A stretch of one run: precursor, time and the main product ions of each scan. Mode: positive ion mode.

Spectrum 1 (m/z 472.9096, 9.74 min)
* 132.969 -> 0.492;
* 135.001 -> 0.402;
* 200.957 -> 1.000;
* 221.127 -> 0.410;
* 226.952 -> 0.467;
* 268.937 -> 0.328;
* 300.891 -> 0.328;
* 321.204 -> 0.574;
* 405.287 -> 0.484;
* 471.344 -> 0.369

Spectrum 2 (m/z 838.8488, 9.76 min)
* 135.001 -> 0.285;
* 210.004 -> 0.267;
* 226.954 -> 1.000;
* 336.921 -> 0.290;
* 362.930 -> 0.810;
* 430.920 -> 0.928;
* 431.925 -> 0.380;
* 444.880 -> 0.271;
* 657.746 -> 0.303;
* 666.768 -> 0.294

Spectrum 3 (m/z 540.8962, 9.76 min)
* 123.044 -> 0.205;
* 135.006 -> 0.388;
* 135.052 -> 0.179;
* 173.081 -> 0.198;
* 200.952 -> 1.000;
* 226.954 -> 0.183;
* 266.914 -> 0.179;
* 279.143 -> 0.341;
* 502.488 -> 0.245;
* 538.294 -> 0.212

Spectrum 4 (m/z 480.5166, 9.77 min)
* 153.103 -> 0.094;
* 162.949 -> 0.116;
* 166.163 -> 0.110;
* 271.324 -> 0.106;
* 278.093 -> 0.088;
* 300.888 -> 0.094;
* 326.343 -> 0.082;
* 384.842 -> 0.100;
* 465.249 -> 0.086;
* 480.519 -> 1.000

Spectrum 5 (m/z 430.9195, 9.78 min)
* 90.979 -> 0.268;
* 122.105 -> 0.305;
* 158.967 -> 0.799;
* 173.081 -> 0.251;
* 226.956 -> 1.000;
* 228.973 -> 0.209;
* 311.296 -> 0.326;
* 388.167 -> 0.172;
* 390.378 -> 0.205;
* 429.342 -> 0.251

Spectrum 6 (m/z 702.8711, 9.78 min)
* 150.131 -> 0.099;
* 158.963 -> 0.147;
* 226.953 -> 1.000;
* 227.957 -> 0.147;
* 294.942 -> 0.197;
* 362.934 -> 0.340;
* 427.273 -> 0.096;
* 609.409 -> 0.098;
* 699.520 -> 0.096;
* 700.819 -> 0.108

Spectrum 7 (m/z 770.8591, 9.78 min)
* 107.956 -> 0.172;
* 226.954 -> 1.000;
* 291.218 -> 0.137;
* 362.932 -> 0.479;
* 430.920 -> 0.351;
* 438.835 -> 0.146;
* 516.788 -> 0.137;
* 523.315 -> 0.139;
* 548.845 -> 0.134;
* 658.451 -> 0.163

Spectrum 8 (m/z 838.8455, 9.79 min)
* 158.967 -> 0.150;
* 197.970 -> 0.172;
* 226.955 -> 1.000;
* 289.278 -> 0.164;
* 362.931 -> 0.587;
* 430.918 -> 0.959;
* 498.903 -> 0.180;
* 540.897 -> 0.156;
* 721.763 -> 0.191;
* 726.789 -> 0.188

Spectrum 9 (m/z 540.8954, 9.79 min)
* 135.005 -> 0.254;
* 180.960 -> 0.155;
* 200.956 -> 1.000;
* 201.209 -> 0.134;
* 230.992 -> 0.168;
* 257.159 -> 0.214;
* 265.080 -> 0.174;
* 272.046 -> 0.166;
* 276.125 -> 0.171;
* 538.579 -> 0.195

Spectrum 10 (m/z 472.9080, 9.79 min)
* 132.988 -> 0.260;
* 135.009 -> 0.295;
* 137.042 -> 0.289;
* 172.111 -> 0.277;
* 200.955 -> 0.578;
* 201.964 -> 0.335;
* 225.146 -> 0.370;
* 322.872 -> 0.266;
* 432.137 -> 0.266;
* 471.322 -> 1.000

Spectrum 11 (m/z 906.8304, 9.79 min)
* 119.004 -> 0.587;
* 184.074 -> 0.633;
* 216.927 -> 0.542;
* 226.955 -> 1.000;
* 362.929 -> 0.973;
* 498.909 -> 0.679;
* 627.234 -> 0.550;
* 634.879 -> 0.725;
* 770.873 -> 0.826;
* 902.673 -> 0.642

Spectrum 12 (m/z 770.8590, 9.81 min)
* 158.964 -> 0.122;
* 200.955 -> 0.192;
* 226.953 -> 1.000;
* 294.941 -> 0.156;
* 362.932 -> 0.432;
* 430.919 -> 0.479;
* 521.850 -> 0.120;
* 548.817 -> 0.130;
* 591.798 -> 0.139;
* 686.786 -> 0.122

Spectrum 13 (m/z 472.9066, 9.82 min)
* 135.002 -> 0.231;
* 158.965 -> 0.221;
* 174.950 -> 0.207;
* 200.954 -> 1.000;
* 235.136 -> 0.279;
* 329.222 -> 0.216;
* 344.182 -> 0.303;
* 371.172 -> 0.197;
* 470.570 -> 0.394;
* 471.369 -> 0.207

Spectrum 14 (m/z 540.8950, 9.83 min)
* 129.988 -> 0.142;
* 135.003 -> 0.294;
* 142.940 -> 0.164;
* 200.955 -> 1.000;
* 202.957 -> 0.142;
* 270.077 -> 0.156;
* 281.111 -> 0.189;
* 298.146 -> 0.167;
* 457.329 -> 0.169;
* 538.285 -> 0.169

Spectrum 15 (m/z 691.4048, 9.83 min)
* 129.989 -> 0.141;
* 189.024 -> 0.151;
* 226.955 -> 0.428;
* 336.930 -> 0.171;
* 357.286 -> 0.146;
* 398.886 -> 0.155;
* 466.536 -> 0.181;
* 552.551 -> 0.167;
* 689.526 -> 0.169;
* 691.407 -> 1.000

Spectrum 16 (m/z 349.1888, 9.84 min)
* 201.085 -> 0.384;
* 205.155 -> 0.431;
* 206.775 -> 0.123;
* 281.105 -> 0.315;
* 313.997 -> 0.041;
* 318.247 -> 0.219;
* 349.187 -> 1.000

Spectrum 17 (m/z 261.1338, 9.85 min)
* 178.990 -> 0.789;
* 205.138 -> 1.000;
* 246.117 -> 0.649;
* 248.138 -> 0.737

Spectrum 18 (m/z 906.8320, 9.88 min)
* 179.070 -> 0.207;
* 216.924 -> 0.225;
* 226.956 -> 0.586;
* 362.937 -> 0.326;
* 430.920 -> 0.270;
* 498.904 -> 1.000;
* 566.888 -> 0.337;
* 634.912 -> 0.417;
* 670.404 -> 0.225;
* 684.311 -> 0.207

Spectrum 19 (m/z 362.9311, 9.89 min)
* 90.977 -> 0.226;
* 149.132 -> 0.148;
* 158.966 -> 0.743;
* 210.223 -> 0.171;
* 222.232 -> 0.202;
* 226.952 -> 1.000;
* 230.065 -> 0.350;
* 240.069 -> 0.194;
* 251.169 -> 0.148;
* 300.891 -> 0.167

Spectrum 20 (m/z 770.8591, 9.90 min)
* 148.014 -> 0.230;
* 158.966 -> 0.331;
* 184.076 -> 0.425;
* 200.954 -> 0.315;
* 226.955 -> 0.945;
* 294.944 -> 0.312;
* 362.930 -> 1.000;
* 430.916 -> 0.520;
* 529.850 -> 0.208;
* 600.252 -> 0.253

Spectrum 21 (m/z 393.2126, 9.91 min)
* 91.085 -> 0.132;
* 123.042 -> 0.234;
* 201.051 -> 0.123;
* 209.091 -> 0.221;
* 222.915 -> 0.230;
* 352.200 -> 0.162;
* 375.193 -> 0.192;
* 391.185 -> 0.204;
* 391.236 -> 0.217;
* 393.215 -> 1.000

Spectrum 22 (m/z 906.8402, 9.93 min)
* 174.939 -> 0.316;
* 226.954 -> 0.958;
* 294.950 -> 0.251;
* 362.932 -> 0.251;
* 430.919 -> 0.651;
* 431.931 -> 0.400;
* 457.277 -> 0.302;
* 498.913 -> 1.000;
* 566.920 -> 0.284;
* 670.306 -> 0.298

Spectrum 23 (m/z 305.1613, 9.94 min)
* 92.083 -> 0.329;
* 212.241 -> 0.825;
* 213.250 -> 0.364;
* 275.160 -> 0.301;
* 288.142 -> 0.308;
* 288.172 -> 0.671;
* 290.186 -> 0.336;
* 305.159 -> 1.000

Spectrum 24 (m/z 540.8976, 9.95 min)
* 130.990 -> 0.245;
* 135.005 -> 0.211;
* 137.056 -> 0.234;
* 158.967 -> 0.310;
* 177.086 -> 0.211;
* 200.954 -> 1.000;
* 252.268 -> 0.276;
* 282.327 -> 0.253;
* 502.496 -> 0.245;
* 538.601 -> 0.260

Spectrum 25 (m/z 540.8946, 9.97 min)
* 135.001 -> 0.598;
* 163.969 -> 0.232;
* 200.956 -> 1.000;
* 268.255 -> 0.282;
* 270.978 -> 0.228;
* 312.894 -> 0.228;
* 378.903 -> 0.249;
* 406.811 -> 0.224;
* 444.847 -> 0.245;
* 537.595 -> 0.237

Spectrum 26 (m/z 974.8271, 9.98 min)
* 106.953 -> 0.500;
* 226.951 -> 1.000;
* 430.919 -> 0.961;
* 498.908 -> 0.825;
* 568.891 -> 0.377;
* 638.861 -> 0.416;
* 644.851 -> 0.403;
* 705.294 -> 0.383;
* 766.756 -> 0.377;
* 795.770 -> 0.435

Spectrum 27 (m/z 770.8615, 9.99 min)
* 148.007 -> 0.163;
* 158.967 -> 0.320;
* 184.082 -> 0.237;
* 226.954 -> 1.000;
* 227.956 -> 0.121;
* 294.944 -> 0.201;
* 362.930 -> 0.702;
* 430.918 -> 0.521;
* 546.847 -> 0.143;
* 556.894 -> 0.137

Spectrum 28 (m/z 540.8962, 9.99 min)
* 135.006 -> 0.272;
* 159.970 -> 0.130;
* 200.955 -> 1.000;
* 226.953 -> 0.155;
* 270.985 -> 0.250;
* 283.291 -> 0.196;
* 310.922 -> 0.152;
* 336.936 -> 0.245;
* 348.906 -> 0.133;
* 365.264 -> 0.147

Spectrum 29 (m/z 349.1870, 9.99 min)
* 105.074 -> 0.303;
* 129.989 -> 0.295;
* 150.133 -> 0.424;
* 200.023 -> 0.182;
* 204.091 -> 0.197;
* 223.138 -> 0.258;
* 301.174 -> 0.371;
* 330.284 -> 0.379;
* 347.242 -> 0.227;
* 349.187 -> 1.000

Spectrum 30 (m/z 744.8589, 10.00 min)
* 200.955 -> 0.570;
* 226.950 -> 0.394;
* 265.961 -> 0.334;
* 270.982 -> 0.236;
* 336.930 -> 1.000;
* 404.921 -> 0.282;
* 430.913 -> 0.225;
* 472.897 -> 0.222;
* 588.563 -> 0.271;
* 588.790 -> 0.246

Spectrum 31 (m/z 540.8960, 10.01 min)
* 123.114 -> 0.173;
* 132.986 -> 0.198;
* 135.022 -> 0.201;
* 136.056 -> 0.170;
* 158.962 -> 0.167;
* 200.955 -> 1.000;
* 270.993 -> 0.176;
* 274.280 -> 0.161;
* 312.884 -> 0.195;
* 471.330 -> 0.176

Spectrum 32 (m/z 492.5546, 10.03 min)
* 164.942 -> 0.377;
* 184.063 -> 0.344;
* 187.034 -> 0.357;
* 222.912 -> 0.662;
* 240.924 -> 0.357;
* 308.913 -> 0.734;
* 397.206 -> 0.370;
* 423.275 -> 0.351;
* 470.561 -> 0.409;
* 492.557 -> 1.000

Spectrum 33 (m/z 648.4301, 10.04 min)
* 158.966 -> 0.266;
* 200.953 -> 0.504;
* 226.956 -> 0.387;
* 240.924 -> 0.234;
* 294.938 -> 0.290;
* 298.920 -> 0.258;
* 359.230 -> 0.254;
* 576.813 -> 0.274;
* 645.483 -> 0.290;
* 648.430 -> 1.000

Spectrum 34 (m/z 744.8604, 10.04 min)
* 164.926 -> 0.354;
* 226.952 -> 1.000;
* 265.964 -> 0.469;
* 270.980 -> 0.411;
* 336.931 -> 0.680;
* 338.967 -> 0.366;
* 404.922 -> 0.749;
* 472.917 -> 0.480;
* 481.315 -> 0.383;
* 535.329 -> 0.406

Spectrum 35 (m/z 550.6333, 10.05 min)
* 111.126 -> 0.235;
* 158.960 -> 0.413;
* 158.982 -> 0.304;
* 226.952 -> 0.340;
* 271.144 -> 0.292;
* 298.916 -> 0.239;
* 313.189 -> 0.607;
* 465.206 -> 0.283;
* 538.853 -> 0.243;
* 550.640 -> 1.000

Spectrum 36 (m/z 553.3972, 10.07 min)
* 107.974 -> 0.349;
* 216.924 -> 0.519;
* 263.194 -> 0.358;
* 313.184 -> 1.000;
* 314.190 -> 0.566;
* 488.278 -> 0.325;
* 506.327 -> 0.316;
* 550.639 -> 0.910;
* 551.639 -> 0.679;
* 553.393 -> 0.547

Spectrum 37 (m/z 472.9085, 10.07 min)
* 129.998 -> 0.425;
* 132.967 -> 0.327;
* 135.001 -> 0.346;
* 136.007 -> 0.340;
* 165.062 -> 0.458;
* 200.956 -> 1.000;
* 277.045 -> 0.405;
* 356.305 -> 0.327;
* 380.866 -> 0.392;
* 470.388 -> 0.425

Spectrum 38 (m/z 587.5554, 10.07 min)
* 181.022 -> 0.142;
* 197.979 -> 0.140;
* 200.954 -> 0.152;
* 208.108 -> 0.157;
* 344.873 -> 0.152;
* 382.308 -> 0.154;
* 504.225 -> 0.149;
* 519.348 -> 0.140;
* 520.497 -> 0.145;
* 587.553 -> 1.000

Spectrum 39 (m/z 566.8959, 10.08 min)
* 158.966 -> 0.479;
* 160.969 -> 0.068;
* 215.181 -> 0.057;
* 226.953 -> 1.000;
* 282.282 -> 0.103;
* 284.298 -> 0.103;
* 285.301 -> 0.057;
* 294.941 -> 0.115;
* 365.291 -> 0.060;
* 429.340 -> 0.059

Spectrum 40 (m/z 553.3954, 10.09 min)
* 135.011 -> 0.430;
* 216.926 -> 0.500;
* 226.952 -> 0.633;
* 265.985 -> 0.487;
* 313.186 -> 0.848;
* 314.188 -> 0.595;
* 519.815 -> 0.506;
* 550.632 -> 0.791;
* 551.360 -> 0.829;
* 551.631 -> 1.000

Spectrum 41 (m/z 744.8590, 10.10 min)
* 184.075 -> 0.470;
* 187.045 -> 0.229;
* 200.955 -> 0.439;
* 226.954 -> 0.874;
* 265.963 -> 0.273;
* 336.937 -> 1.000;
* 404.917 -> 0.806;
* 548.453 -> 0.245;
* 573.815 -> 0.233;
* 603.552 -> 0.245

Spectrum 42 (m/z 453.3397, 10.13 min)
* 186.928 -> 0.098;
* 187.039 -> 1.000;
* 188.039 -> 0.178;
* 200.958 -> 0.124;
* 205.081 -> 0.098;
* 257.166 -> 0.104;
* 363.866 -> 0.106;
* 383.297 -> 0.118;
* 413.259 -> 0.134;
* 434.262 -> 0.104

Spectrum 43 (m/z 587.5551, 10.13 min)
* 108.948 -> 0.094;
* 200.952 -> 0.103;
* 258.220 -> 0.109;
* 339.883 -> 0.127;
* 364.355 -> 0.090;
* 530.455 -> 0.147;
* 584.375 -> 0.109;
* 584.890 -> 0.096;
* 585.484 -> 0.124;
* 587.555 -> 1.000

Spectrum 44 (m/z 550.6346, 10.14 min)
* 208.941 -> 0.133;
* 226.958 -> 0.225;
* 261.183 -> 0.125;
* 313.201 -> 0.190;
* 345.257 -> 0.148;
* 398.846 -> 0.125;
* 467.191 -> 0.131;
* 517.254 -> 0.129;
* 527.959 -> 0.129;
* 550.636 -> 1.000

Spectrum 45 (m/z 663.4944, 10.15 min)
* 158.965 -> 0.097;
* 200.954 -> 0.102;
* 226.956 -> 0.140;
* 254.301 -> 0.100;
* 375.162 -> 0.095;
* 503.314 -> 0.100;
* 576.463 -> 0.150;
* 646.486 -> 0.100;
* 646.529 -> 0.111;
* 663.502 -> 1.000

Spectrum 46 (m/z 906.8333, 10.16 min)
* 158.970 -> 0.444;
* 226.953 -> 0.866;
* 362.933 -> 0.838;
* 430.920 -> 0.859;
* 431.917 -> 0.655;
* 498.903 -> 1.000;
* 567.032 -> 0.465;
* 585.083 -> 0.451;
* 759.779 -> 0.599;
* 772.775 -> 0.444

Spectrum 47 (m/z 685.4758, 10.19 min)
* 226.954 -> 0.573;
* 371.329 -> 0.296;
* 437.885 -> 0.286;
* 441.830 -> 0.322;
* 445.410 -> 0.367;
* 614.465 -> 0.347;
* 619.530 -> 0.357;
* 655.450 -> 0.397;
* 683.418 -> 0.342;
* 685.480 -> 1.000

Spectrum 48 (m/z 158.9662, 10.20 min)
* 88.055 -> 0.038;
* 118.068 -> 0.494;
* 120.082 -> 0.281;
* 145.088 -> 0.325;
* 146.087 -> 1.000

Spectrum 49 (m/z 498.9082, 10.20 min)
* 130.069 -> 0.077;
* 153.051 -> 0.091;
* 158.966 -> 1.000;
* 177.105 -> 0.088;
* 226.954 -> 0.475;
* 247.918 -> 0.091;
* 255.127 -> 0.083;
* 298.908 -> 0.076;
* 329.157 -> 0.081;
* 464.271 -> 0.084

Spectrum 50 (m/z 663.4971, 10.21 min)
* 160.978 -> 0.371;
* 225.114 -> 0.228;
* 240.924 -> 0.251;
* 251.166 -> 0.274;
* 266.966 -> 0.259;
* 302.263 -> 0.266;
* 326.900 -> 0.239;
* 489.832 -> 0.228;
* 576.450 -> 0.216;
* 663.498 -> 1.000

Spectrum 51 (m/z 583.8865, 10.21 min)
* 107.968 -> 1.000;
* 134.089 -> 0.753;
* 223.091 -> 0.718;
* 226.960 -> 0.824;
* 242.929 -> 0.965;
* 243.956 -> 0.718;
* 254.291 -> 0.659;
* 308.905 -> 0.635;
* 397.091 -> 0.670;
* 582.356 -> 0.753

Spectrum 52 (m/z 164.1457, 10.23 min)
* 120.080 -> 0.126;
* 121.092 -> 0.104;
* 122.068 -> 0.125;
* 133.077 -> 0.115;
* 134.097 -> 0.778;
* 135.107 -> 1.000;
* 136.113 -> 0.167;
* 148.115 -> 0.192;
* 149.120 -> 0.194;
* 164.149 -> 0.114

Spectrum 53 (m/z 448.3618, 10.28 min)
* 107.974 -> 0.101;
* 124.050 -> 0.120;
* 158.964 -> 0.182;
* 244.925 -> 0.133;
* 407.333 -> 1.000;
* 408.336 -> 0.166;
* 409.338 -> 0.106;
* 425.343 -> 0.391;
* 426.346 -> 0.218;
* 431.285 -> 0.106

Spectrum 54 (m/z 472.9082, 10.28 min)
* 200.957 -> 1.000;
* 265.968 -> 0.174;
* 270.980 -> 0.271;
* 335.265 -> 0.171;
* 336.936 -> 0.226;
* 407.327 -> 0.168;
* 425.337 -> 0.177;
* 433.346 -> 0.471;
* 442.734 -> 0.168;
* 471.381 -> 0.271

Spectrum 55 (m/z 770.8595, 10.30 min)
* 158.968 -> 0.192;
* 226.954 -> 1.000;
* 227.961 -> 0.143;
* 245.162 -> 0.135;
* 294.944 -> 0.153;
* 362.932 -> 0.358;
* 385.350 -> 0.180;
* 430.923 -> 0.463;
* 456.830 -> 0.107;
* 518.373 -> 0.130

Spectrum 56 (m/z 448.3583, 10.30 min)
* 107.968 -> 0.196;
* 140.045 -> 0.199;
* 158.967 -> 0.360;
* 175.042 -> 0.205;
* 175.954 -> 0.177;
* 407.332 -> 1.000;
* 408.339 -> 0.417;
* 409.335 -> 0.227;
* 425.344 -> 0.571;
* 426.413 -> 0.196

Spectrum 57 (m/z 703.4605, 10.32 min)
* 90.981 -> 0.050;
* 119.089 -> 0.055;
* 158.966 -> 0.076;
* 175.039 -> 0.051;
* 226.954 -> 0.720;
* 294.941 -> 0.202;
* 362.932 -> 0.136;
* 430.916 -> 0.073;
* 537.828 -> 0.048;
* 703.462 -> 1.000

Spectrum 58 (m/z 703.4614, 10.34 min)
* 158.965 -> 0.071;
* 226.954 -> 0.799;
* 294.943 -> 0.083;
* 296.972 -> 0.042;
* 362.931 -> 0.148;
* 430.913 -> 0.082;
* 498.899 -> 0.041;
* 672.441 -> 0.040;
* 701.535 -> 0.047;
* 703.461 -> 1.000

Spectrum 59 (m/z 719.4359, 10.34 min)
* 158.969 -> 0.344;
* 184.074 -> 0.215;
* 226.954 -> 0.604;
* 243.945 -> 0.376;
* 310.934 -> 0.289;
* 336.935 -> 0.257;
* 379.895 -> 0.222;
* 467.878 -> 0.241;
* 717.547 -> 0.277;
* 719.432 -> 1.000

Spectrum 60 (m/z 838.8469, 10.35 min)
* 158.970 -> 0.217;
* 226.955 -> 1.000;
* 228.961 -> 0.127;
* 322.175 -> 0.141;
* 344.906 -> 0.138;
* 355.284 -> 0.130;
* 362.931 -> 0.458;
* 430.917 -> 0.940;
* 485.244 -> 0.145;
* 498.910 -> 0.176
